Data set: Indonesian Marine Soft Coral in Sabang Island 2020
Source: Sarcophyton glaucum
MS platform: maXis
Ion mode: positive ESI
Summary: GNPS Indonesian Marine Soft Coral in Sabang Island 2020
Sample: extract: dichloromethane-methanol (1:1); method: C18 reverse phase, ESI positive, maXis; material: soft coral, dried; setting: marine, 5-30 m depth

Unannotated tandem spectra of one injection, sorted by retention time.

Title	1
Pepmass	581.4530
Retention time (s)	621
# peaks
107.0608 (rel. 2)
121.0755 (rel. 4)
123.0180 (rel. 2)
133.0778 (rel. 2)
149.1110 (rel. 4)
159.0964 (rel. 3)
161.1093 (rel. 2)
171.0955 (rel. 3)
173.1127 (rel. 7)
187.1321 (rel. 3)
213.1488 (rel. 2)
223.0781 (rel. 2)
265.1850 (rel. 3)
282.2661 (rel. 6)
299.1982 (rel. 2)
301.2017 (rel. 3)
321.1671 (rel. 2)
322.2028 (rel. 4)
323.1870 (rel. 30)
324.1949 (rel. 6)
325.2028 (rel. 44)
326.2099 (rel. 14)
327.2203 (rel. 32)
328.2253 (rel. 5)
329.1971 (rel. 5)
329.2387 (rel. 4)
341.1989 (rel. 2)
537.5539 (rel. 3)
563.4409 (rel. 3)
578.4352 (rel. 8)
578.5817 (rel. 2)
578.6617 (rel. 4)
579.3681 (rel. 6)
579.4349 (rel. 95)
579.5024 (rel. 6)
581.4518 (rel. 100)

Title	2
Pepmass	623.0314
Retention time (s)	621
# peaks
84.9983 (rel. 4)
274.9207 (rel. 4)
287.9339 (rel. 4)
289.9318 (rel. 6)
291.9283 (rel. 5)
309.2062 (rel. 4)
329.9453 (rel. 5)
331.9416 (rel. 11)
351.9519 (rel. 10)
353.9452 (rel. 5)
365.2009 (rel. 12)
367.2135 (rel. 5)
367.2516 (rel. 7)
368.2605 (rel. 5)
369.1936 (rel. 4)
369.2318 (rel. 7)
393.9626 (rel. 16)
395.9622 (rel. 4)
413.9728 (rel. 10)
415.9635 (rel. 11)
455.9816 (rel. 14)
457.9806 (rel. 6)
475.9884 (rel. 11)
477.9840 (rel. 31)
540.0021 (rel. 87)
541.0068 (rel. 12)
558.0143 (rel. 23)
565.4527 (rel. 5)
620.5037 (rel. 4)
620.7036 (rel. 4)
621.4466 (rel. 15)
621.4938 (rel. 9)
623.0312 (rel. 100)

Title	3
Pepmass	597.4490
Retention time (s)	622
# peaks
109.0759 (rel. 4)
135.0939 (rel. 2)
145.0783 (rel. 3)
147.0938 (rel. 2)
157.0796 (rel. 3)
179.1214 (rel. 3)
187.0870 (rel. 3)
199.1306 (rel. 2)
205.1067 (rel. 3)
209.0707 (rel. 3)
251.1095 (rel. 3)
251.1828 (rel. 3)
299.1845 (rel. 3)
309.2081 (rel. 29)
310.2113 (rel. 10)
338.1702 (rel. 4)
339.1847 (rel. 22)
339.2220 (rel. 13)
340.1855 (rel. 6)
340.2168 (rel. 3)
341.1980 (rel. 61)
342.2043 (rel. 8)
343.1789 (rel. 3)
343.2143 (rel. 33)
344.2120 (rel. 4)
345.2328 (rel. 11)
369.2338 (rel. 3)
527.3970 (rel. 3)
537.4247 (rel. 7)
538.4364 (rel. 4)
539.4420 (rel. 4)
541.4546 (rel. 4)
581.4394 (rel. 2)
594.4451 (rel. 8)
595.4613 (rel. 100)
597.4517 (rel. 94)

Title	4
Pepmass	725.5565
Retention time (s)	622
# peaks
104.0827 (rel. 1)
107.0603 (rel. 2)
121.0765 (rel. 1)
204.0485 (rel. 1)
277.1642 (rel. 1)
296.1808 (rel. 1)
317.1696 (rel. 1)
319.1778 (rel. 1)
333.1581 (rel. 1)
337.2580 (rel. 2)
349.1367 (rel. 1)
349.1921 (rel. 2)
361.2655 (rel. 1)
381.1954 (rel. 1)
399.2866 (rel. 1)
407.2509 (rel. 1)
467.3076 (rel. 1)
469.2256 (rel. 1)
469.3095 (rel. 32)
470.3177 (rel. 7)
471.3161 (rel. 4)
559.4836 (rel. 1)
593.5063 (rel. 2)
594.5187 (rel. 3)
658.5612 (rel. 1)
659.5815 (rel. 1)
661.5361 (rel. 1)
662.5417 (rel. 1)
663.5344 (rel. 1)
685.4348 (rel. 4)
686.4418 (rel. 2)
687.4393 (rel. 1)
709.5364 (rel. 1)
722.5706 (rel. 4)
723.5521 (rel. 6)
725.5565 (rel. 100)

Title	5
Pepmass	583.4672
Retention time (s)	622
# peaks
93.0415 (rel. 2)
95.0573 (rel. 2)
119.0623 (rel. 2)
121.0765 (rel. 2)
123.0187 (rel. 3)
137.0723 (rel. 2)
147.0959 (rel. 3)
149.1124 (rel. 2)
163.1272 (rel. 2)
173.1134 (rel. 2)
185.1160 (rel. 2)
253.1835 (rel. 2)
263.1472 (rel. 2)
267.1062 (rel. 2)
282.2696 (rel. 4)
313.1621 (rel. 2)
323.1859 (rel. 2)
324.1918 (rel. 4)
324.3557 (rel. 4)
325.1682 (rel. 2)
325.2041 (rel. 21)
326.2062 (rel. 5)
327.2193 (rel. 52)
328.2243 (rel. 6)
329.1989 (rel. 4)
329.2390 (rel. 9)
330.2421 (rel. 3)
349.2634 (rel. 2)
580.4393 (rel. 10)
580.5231 (rel. 2)
580.6415 (rel. 8)
581.2637 (rel. 4)
581.3624 (rel. 2)
581.4513 (rel. 87)
581.6382 (rel. 3)
583.4684 (rel. 100)

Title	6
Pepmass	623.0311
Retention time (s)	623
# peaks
85.0009 (rel. 4)
95.0571 (rel. 4)
309.2098 (rel. 12)
331.9464 (rel. 10)
351.9533 (rel. 10)
353.9508 (rel. 4)
365.2002 (rel. 13)
367.2506 (rel. 11)
369.2322 (rel. 8)
371.2115 (rel. 10)
373.9609 (rel. 6)
391.9735 (rel. 4)
393.9644 (rel. 28)
413.9695 (rel. 7)
415.9707 (rel. 6)
455.9842 (rel. 17)
457.9721 (rel. 4)
475.9913 (rel. 24)
477.9832 (rel. 29)
478.9760 (rel. 4)
540.0040 (rel. 84)
541.0104 (rel. 8)
558.0168 (rel. 25)
559.0205 (rel. 4)
563.4383 (rel. 5)
565.4576 (rel. 5)
620.4948 (rel. 4)
620.5258 (rel. 4)
621.4496 (rel. 24)
621.5075 (rel. 18)
623.0322 (rel. 100)

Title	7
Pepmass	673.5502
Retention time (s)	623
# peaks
81.0402 (rel. 1)
95.0584 (rel. 2)
135.0936 (rel. 1)
137.0437 (rel. 2)
137.1104 (rel. 1)
147.0940 (rel. 3)
148.0952 (rel. 1)
161.1128 (rel. 2)
163.1240 (rel. 1)
173.1138 (rel. 1)
179.0608 (rel. 3)
297.2491 (rel. 1)
310.2645 (rel. 2)
311.2632 (rel. 1)
349.1868 (rel. 5)
355.2159 (rel. 1)
357.1917 (rel. 1)
374.2625 (rel. 3)
381.3377 (rel. 2)
415.2372 (rel. 2)
417.2310 (rel. 1)
417.3026 (rel. 60)
418.3071 (rel. 12)
419.3081 (rel. 4)
422.3027 (rel. 1)
558.3683 (rel. 1)
605.5448 (rel. 1)
608.5128 (rel. 1)
610.5050 (rel. 1)
611.4584 (rel. 1)
612.4488 (rel. 1)
613.4677 (rel. 2)
670.5089 (rel. 4)
671.4381 (rel. 1)
671.5123 (rel. 6)
673.5504 (rel. 100)

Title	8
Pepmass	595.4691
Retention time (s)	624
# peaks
97.0733 (rel. 2)
105.0412 (rel. 2)
107.0611 (rel. 2)
135.0585 (rel. 2)
135.0958 (rel. 3)
145.0773 (rel. 3)
161.1114 (rel. 2)
179.1241 (rel. 2)
191.0865 (rel. 2)
261.1340 (rel. 2)
279.2132 (rel. 2)
281.1688 (rel. 2)
282.2641 (rel. 2)
310.3002 (rel. 4)
311.3019 (rel. 3)
325.2030 (rel. 5)
337.1709 (rel. 8)
337.2072 (rel. 8)
338.1726 (rel. 5)
339.1898 (rel. 7)
339.2163 (rel. 9)
340.2188 (rel. 3)
341.2025 (rel. 17)
341.2397 (rel. 4)
342.1972 (rel. 4)
343.2157 (rel. 9)
353.1973 (rel. 3)
425.2191 (rel. 2)
537.4241 (rel. 5)
539.4406 (rel. 4)
592.4637 (rel. 6)
592.6717 (rel. 11)
593.3259 (rel. 3)
593.4160 (rel. 25)
593.6791 (rel. 3)
595.4687 (rel. 100)

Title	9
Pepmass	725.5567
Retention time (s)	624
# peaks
101.0462 (rel. 1)
104.0821 (rel. 1)
119.0588 (rel. 1)
121.0783 (rel. 1)
135.0933 (rel. 1)
157.0796 (rel. 1)
163.1301 (rel. 1)
277.1646 (rel. 1)
327.2203 (rel. 1)
337.2641 (rel. 3)
349.1927 (rel. 1)
352.3095 (rel. 2)
377.3082 (rel. 1)
411.2519 (rel. 1)
416.3135 (rel. 2)
422.3026 (rel. 2)
467.3150 (rel. 1)
469.3106 (rel. 31)
470.3144 (rel. 10)
471.3109 (rel. 2)
497.3479 (rel. 1)
593.5222 (rel. 1)
594.4963 (rel. 1)
607.3906 (rel. 1)
654.5602 (rel. 1)
662.5510 (rel. 1)
665.5074 (rel. 1)
667.4969 (rel. 1)
679.4478 (rel. 1)
685.4311 (rel. 3)
686.4432 (rel. 2)
709.5530 (rel. 1)
722.5630 (rel. 3)
723.4725 (rel. 1)
723.5608 (rel. 4)
725.5562 (rel. 100)

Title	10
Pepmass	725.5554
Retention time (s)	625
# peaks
84.9997 (rel. 1)
123.0961 (rel. 1)
132.0778 (rel. 1)
136.0498 (rel. 1)
147.0970 (rel. 1)
149.1072 (rel. 1)
277.1690 (rel. 1)
319.1725 (rel. 1)
337.2622 (rel. 2)
347.1800 (rel. 1)
347.2119 (rel. 1)
349.1855 (rel. 1)
352.3092 (rel. 1)
416.3151 (rel. 2)
417.3125 (rel. 1)
422.3015 (rel. 1)
468.3051 (rel. 1)
469.3098 (rel. 34)
470.3141 (rel. 9)
471.2594 (rel. 1)
471.3185 (rel. 3)
552.3188 (rel. 1)
593.5083 (rel. 2)
594.5189 (rel. 1)
595.5214 (rel. 1)
645.4949 (rel. 1)
665.5380 (rel. 1)
666.5230 (rel. 1)
685.4385 (rel. 3)
686.4494 (rel. 1)
709.5419 (rel. 1)
722.5623 (rel. 3)
723.4805 (rel. 1)
723.5656 (rel. 2)
725.5574 (rel. 100)

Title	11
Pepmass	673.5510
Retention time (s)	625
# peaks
123.0919 (rel. 2)
137.1062 (rel. 2)
147.0965 (rel. 2)
149.1110 (rel. 2)
159.0967 (rel. 2)
161.1112 (rel. 3)
175.1268 (rel. 2)
179.0616 (rel. 3)
195.0800 (rel. 2)
210.1691 (rel. 2)
213.1490 (rel. 2)
215.1669 (rel. 3)
297.2455 (rel. 3)
310.2647 (rel. 8)
311.2661 (rel. 3)
341.1949 (rel. 3)
349.1895 (rel. 2)
355.1747 (rel. 2)
374.2671 (rel. 3)
381.3455 (rel. 3)
383.3584 (rel. 3)
415.2377 (rel. 2)
417.3017 (rel. 41)
418.3100 (rel. 19)
603.4343 (rel. 2)
604.5325 (rel. 2)
605.5497 (rel. 1)
609.5022 (rel. 1)
611.4565 (rel. 2)
612.4738 (rel. 1)
670.4692 (rel. 4)
670.5216 (rel. 5)
670.5589 (rel. 6)
671.3159 (rel. 1)
671.4869 (rel. 10)
673.5482 (rel. 100)

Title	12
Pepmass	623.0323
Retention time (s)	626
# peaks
84.9995 (rel. 11)
147.0951 (rel. 5)
257.2330 (rel. 4)
277.1984 (rel. 5)
297.1993 (rel. 6)
309.2085 (rel. 25)
311.2116 (rel. 8)
331.9514 (rel. 8)
351.9510 (rel. 6)
363.2857 (rel. 5)
365.2053 (rel. 5)
365.2575 (rel. 10)
366.2345 (rel. 5)
367.2156 (rel. 8)
367.2677 (rel. 5)
369.2329 (rel. 11)
371.2131 (rel. 47)
393.9616 (rel. 14)
413.9717 (rel. 15)
415.9656 (rel. 12)
455.9803 (rel. 15)
475.9892 (rel. 22)
477.9843 (rel. 31)
540.0040 (rel. 75)
541.0068 (rel. 6)
558.0122 (rel. 25)
558.4880 (rel. 7)
559.0193 (rel. 4)
563.4431 (rel. 23)
564.4458 (rel. 8)
565.4584 (rel. 16)
619.5245 (rel. 5)
620.5310 (rel. 7)
621.4508 (rel. 17)
621.5054 (rel. 32)
623.0321 (rel. 100)

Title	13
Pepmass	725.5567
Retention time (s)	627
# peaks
337.2631 (rel. 3)
469.3099 (rel. 39)
470.3130 (rel. 11)
471.3143 (rel. 2)
593.5079 (rel. 2)
594.5116 (rel. 1)
685.4352 (rel. 1)
722.5599 (rel. 2)
723.5652 (rel. 2)
725.5557 (rel. 100)

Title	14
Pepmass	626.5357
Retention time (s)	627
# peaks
85.0000 (rel. 16)
109.0744 (rel. 5)
121.0766 (rel. 4)
123.0926 (rel. 3)
144.0780 (rel. 7)
159.0947 (rel. 3)
161.1122 (rel. 6)
163.1256 (rel. 3)
209.1718 (rel. 3)
239.2219 (rel. 4)
297.1972 (rel. 7)
309.2072 (rel. 13)
310.2115 (rel. 4)
311.2117 (rel. 12)
339.2463 (rel. 4)
367.2164 (rel. 7)
367.2661 (rel. 9)
368.2770 (rel. 5)
369.2326 (rel. 8)
370.2322 (rel. 3)
371.2116 (rel. 22)
372.2162 (rel. 3)
474.3094 (rel. 3)
530.3726 (rel. 3)
540.9998 (rel. 3)
563.4458 (rel. 10)
564.4388 (rel. 8)
565.4532 (rel. 13)
566.4593 (rel. 4)
567.4619 (rel. 4)
623.0308 (rel. 27)
623.4689 (rel. 25)
624.0311 (rel. 8)
624.4685 (rel. 16)
624.5213 (rel. 61)
626.5344 (rel. 100)

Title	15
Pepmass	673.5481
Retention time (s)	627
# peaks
84.9986 (rel. 1)
95.0580 (rel. 2)
121.0769 (rel. 2)
133.0770 (rel. 2)
135.0942 (rel. 2)
145.0771 (rel. 2)
147.0942 (rel. 4)
149.1098 (rel. 3)
159.0977 (rel. 2)
161.1102 (rel. 2)
163.1273 (rel. 3)
173.1159 (rel. 2)
175.1313 (rel. 2)
187.1300 (rel. 1)
201.1470 (rel. 2)
203.1608 (rel. 2)
257.2326 (rel. 2)
293.2006 (rel. 2)
297.2459 (rel. 2)
310.2684 (rel. 1)
370.2644 (rel. 1)
375.2384 (rel. 2)
381.3446 (rel. 4)
382.3472 (rel. 3)
416.2226 (rel. 2)
417.3027 (rel. 17)
418.3012 (rel. 4)
604.5258 (rel. 3)
611.4655 (rel. 1)
613.5548 (rel. 2)
670.4937 (rel. 4)
670.5528 (rel. 5)
671.4828 (rel. 6)
671.5239 (rel. 7)
671.5603 (rel. 8)
673.5415 (rel. 100)

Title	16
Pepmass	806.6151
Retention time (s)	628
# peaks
184.0551 (rel. 1)
496.3191 (rel. 1)
803.6011 (rel. 3)
804.6072 (rel. 2)
806.6154 (rel. 100)

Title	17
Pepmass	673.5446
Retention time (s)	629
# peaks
108.0213 (rel. 2)
109.0750 (rel. 2)
147.0953 (rel. 3)
148.0985 (rel. 1)
149.1109 (rel. 4)
159.0954 (rel. 2)
161.1122 (rel. 2)
163.1259 (rel. 2)
173.1135 (rel. 2)
175.1263 (rel. 2)
189.1481 (rel. 1)
201.1481 (rel. 2)
215.1644 (rel. 2)
221.2113 (rel. 1)
285.2595 (rel. 2)
293.1982 (rel. 2)
297.2470 (rel. 2)
306.2662 (rel. 2)
331.2584 (rel. 3)
334.3100 (rel. 1)
370.2755 (rel. 2)
375.2468 (rel. 3)
381.3419 (rel. 5)
383.3576 (rel. 2)
414.2131 (rel. 4)
417.3028 (rel. 7)
418.3053 (rel. 2)
608.4938 (rel. 2)
613.5585 (rel. 2)
645.5335 (rel. 1)
670.4652 (rel. 7)
670.5540 (rel. 9)
671.3862 (rel. 1)
671.4849 (rel. 9)
671.5549 (rel. 9)
673.5402 (rel. 100)

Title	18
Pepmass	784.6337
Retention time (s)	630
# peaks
95.0578 (rel. 1)
96.0534 (rel. 2)
121.0759 (rel. 2)
133.0783 (rel. 2)
147.0942 (rel. 4)
233.2106 (rel. 2)
247.2269 (rel. 3)
259.2288 (rel. 19)
260.2313 (rel. 4)
264.2552 (rel. 2)
276.2564 (rel. 100)
277.2593 (rel. 23)
278.2591 (rel. 2)
294.2673 (rel. 11)
295.2719 (rel. 3)
310.3002 (rel. 3)
328.3116 (rel. 21)
329.3156 (rel. 5)
366.3294 (rel. 4)
368.3044 (rel. 2)
394.3615 (rel. 6)
395.3657 (rel. 2)
406.3633 (rel. 5)
424.3723 (rel. 15)
425.3784 (rel. 5)
574.5543 (rel. 3)
575.5596 (rel. 2)
586.5557 (rel. 35)
587.5587 (rel. 17)
588.5698 (rel. 9)
589.5735 (rel. 3)
604.5656 (rel. 20)
605.5709 (rel. 10)
606.5767 (rel. 2)
766.6223 (rel. 12)
767.6248 (rel. 7)

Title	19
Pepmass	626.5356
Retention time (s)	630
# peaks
81.0411 (rel. 3)
84.9992 (rel. 15)
95.0573 (rel. 4)
99.0167 (rel. 3)
108.0222 (rel. 3)
109.0745 (rel. 5)
139.0883 (rel. 3)
144.0793 (rel. 7)
149.1112 (rel. 2)
157.0273 (rel. 4)
161.1103 (rel. 3)
177.1447 (rel. 3)
257.2329 (rel. 3)
297.1949 (rel. 4)
309.2079 (rel. 9)
310.2121 (rel. 5)
311.2102 (rel. 7)
336.3174 (rel. 3)
367.2190 (rel. 5)
368.2523 (rel. 3)
369.2317 (rel. 9)
370.2898 (rel. 3)
371.2150 (rel. 3)
371.2426 (rel. 4)
373.2140 (rel. 4)
541.0091 (rel. 3)
563.4441 (rel. 8)
565.4557 (rel. 8)
566.4551 (rel. 6)
567.4655 (rel. 3)
623.0326 (rel. 21)
623.4647 (rel. 18)
624.0312 (rel. 7)
624.4716 (rel. 12)
624.5189 (rel. 39)
626.5361 (rel. 100)

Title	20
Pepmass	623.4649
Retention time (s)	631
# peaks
85.0000 (rel. 28)
99.0163 (rel. 11)
289.9311 (rel. 9)
291.9207 (rel. 7)
309.2096 (rel. 11)
309.9408 (rel. 7)
311.2101 (rel. 15)
329.9462 (rel. 7)
331.9453 (rel. 14)
337.1712 (rel. 7)
351.9546 (rel. 17)
364.2802 (rel. 13)
365.2556 (rel. 8)
366.2321 (rel. 9)
367.2161 (rel. 13)
367.2534 (rel. 12)
368.2214 (rel. 7)
369.2308 (rel. 22)
393.9640 (rel. 15)
413.9736 (rel. 11)
415.9669 (rel. 16)
455.9802 (rel. 33)
457.9837 (rel. 8)
475.9895 (rel. 27)
477.9846 (rel. 33)
540.0031 (rel. 100)
541.0034 (rel. 9)
558.0172 (rel. 42)
563.4405 (rel. 18)
564.4491 (rel. 10)
565.4587 (rel. 20)
566.4623 (rel. 9)
620.5332 (rel. 20)
621.4197 (rel. 9)
621.5035 (rel. 18)
623.4658 (rel. 68)

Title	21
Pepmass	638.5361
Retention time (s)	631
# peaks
84.9993 (rel. 7)
97.0738 (rel. 3)
123.0594 (rel. 4)
123.0949 (rel. 3)
133.0780 (rel. 3)
145.0790 (rel. 4)
147.0961 (rel. 7)
149.1090 (rel. 6)
151.1255 (rel. 3)
157.0296 (rel. 9)
165.1449 (rel. 4)
177.1424 (rel. 3)
193.1375 (rel. 4)
221.1755 (rel. 5)
295.1792 (rel. 16)
296.1846 (rel. 3)
321.1950 (rel. 3)
323.2112 (rel. 11)
324.2222 (rel. 3)
383.2146 (rel. 14)
384.2150 (rel. 3)
384.2493 (rel. 4)
385.2687 (rel. 7)
394.2713 (rel. 4)
534.4476 (rel. 10)
572.4972 (rel. 7)
573.5063 (rel. 6)
577.4507 (rel. 3)
579.4419 (rel. 6)
579.4799 (rel. 5)
583.4730 (rel. 4)
635.5084 (rel. 13)
636.5179 (rel. 28)
636.6248 (rel. 4)
636.7192 (rel. 4)
638.5352 (rel. 100)

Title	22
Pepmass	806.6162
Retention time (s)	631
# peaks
496.3211 (rel. 1)
803.6068 (rel. 1)
804.6027 (rel. 1)
806.6161 (rel. 100)

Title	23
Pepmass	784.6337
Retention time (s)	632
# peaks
97.0731 (rel. 2)
108.0542 (rel. 2)
111.0903 (rel. 4)
133.0788 (rel. 3)
147.0927 (rel. 4)
149.1129 (rel. 2)
161.1111 (rel. 2)
247.2290 (rel. 4)
259.2287 (rel. 17)
260.2312 (rel. 3)
264.2555 (rel. 3)
276.2563 (rel. 100)
277.2597 (rel. 23)
278.2628 (rel. 3)
294.2690 (rel. 9)
295.2722 (rel. 2)
328.3116 (rel. 23)
329.3151 (rel. 4)
366.3277 (rel. 3)
394.3594 (rel. 3)
406.3634 (rel. 3)
424.3739 (rel. 14)
425.3784 (rel. 4)
574.5576 (rel. 3)
586.5559 (rel. 34)
587.5582 (rel. 15)
588.5699 (rel. 9)
589.5684 (rel. 4)
604.5645 (rel. 15)
605.5673 (rel. 8)
725.5662 (rel. 3)
766.6241 (rel. 12)
767.6274 (rel. 6)
768.6295 (rel. 1)
781.5854 (rel. 6)
782.5682 (rel. 2)

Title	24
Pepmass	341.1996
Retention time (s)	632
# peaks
97.0363 (rel. 6)
107.0593 (rel. 5)
184.9793 (rel. 5)
229.1387 (rel. 4)
297.3206 (rel. 5)
339.1330 (rel. 5)
339.1820 (rel. 12)
339.3392 (rel. 5)
341.2000 (rel. 100)

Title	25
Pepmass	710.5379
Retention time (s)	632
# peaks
95.0574 (rel. 1)
135.0952 (rel. 1)
181.0643 (rel. 1)
227.1193 (rel. 1)
262.0994 (rel. 1)
315.1906 (rel. 1)
319.1797 (rel. 2)
345.1900 (rel. 1)
369.3377 (rel. 1)
408.2210 (rel. 1)
453.3275 (rel. 1)
454.2925 (rel. 52)
455.2959 (rel. 12)
456.2966 (rel. 4)
457.2922 (rel. 1)
495.2658 (rel. 2)
496.2734 (rel. 1)
551.3231 (rel. 3)
552.3286 (rel. 1)
607.3953 (rel. 2)
608.3995 (rel. 1)
641.5229 (rel. 1)
644.5442 (rel. 1)
645.4731 (rel. 1)
645.5610 (rel. 1)
653.4623 (rel. 1)
654.4964 (rel. 1)
663.4463 (rel. 2)
664.4495 (rel. 2)
707.4520 (rel. 1)
707.4897 (rel. 1)
707.5502 (rel. 2)
708.1697 (rel. 1)
708.5066 (rel. 1)
708.5732 (rel. 3)
710.5393 (rel. 100)

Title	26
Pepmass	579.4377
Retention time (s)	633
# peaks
153.0718 (rel. 1)
185.1106 (rel. 1)
199.1306 (rel. 1)
321.1711 (rel. 1)
323.1888 (rel. 100)
323.2453 (rel. 1)
324.1912 (rel. 25)
325.2023 (rel. 13)
326.2078 (rel. 1)
327.1834 (rel. 2)
327.2156 (rel. 2)
341.2013 (rel. 2)
576.4677 (rel. 2)
577.4184 (rel. 3)
579.4365 (rel. 72)

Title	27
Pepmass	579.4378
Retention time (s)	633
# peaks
147.0896 (rel. 1)
149.1110 (rel. 1)
181.0655 (rel. 1)
183.0971 (rel. 1)
191.1624 (rel. 1)
279.2142 (rel. 1)
282.2685 (rel. 2)
323.1879 (rel. 100)
324.1914 (rel. 24)
325.2022 (rel. 14)
326.2078 (rel. 1)
327.1811 (rel. 1)
327.2215 (rel. 4)
341.2000 (rel. 3)
342.2030 (rel. 1)
576.4752 (rel. 2)
577.3685 (rel. 1)
577.4255 (rel. 4)
577.4767 (rel. 3)
579.4366 (rel. 65)

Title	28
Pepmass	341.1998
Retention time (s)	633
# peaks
149.0716 (rel. 10)
255.1076 (rel. 7)
339.1849 (rel. 16)
339.3365 (rel. 6)
341.2000 (rel. 100)

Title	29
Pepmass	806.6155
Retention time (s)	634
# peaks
147.0945 (rel. 1)
181.0670 (rel. 1)
184.0540 (rel. 1)
191.9838 (rel. 1)
224.1971 (rel. 1)
347.2474 (rel. 1)
467.0981 (rel. 1)
481.2320 (rel. 1)
608.5373 (rel. 1)
633.5471 (rel. 1)
725.5558 (rel. 1)
739.5657 (rel. 1)
740.5711 (rel. 1)
802.6099 (rel. 1)
803.6227 (rel. 3)
804.5387 (rel. 1)
804.6235 (rel. 2)
804.6775 (rel. 2)
806.6167 (rel. 100)

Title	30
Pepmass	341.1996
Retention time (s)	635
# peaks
79.0253 (rel. 5)
83.0575 (rel. 8)
133.0767 (rel. 8)
176.9718 (rel. 5)
205.0734 (rel. 4)
311.0983 (rel. 5)
339.1844 (rel. 10)
341.1992 (rel. 100)
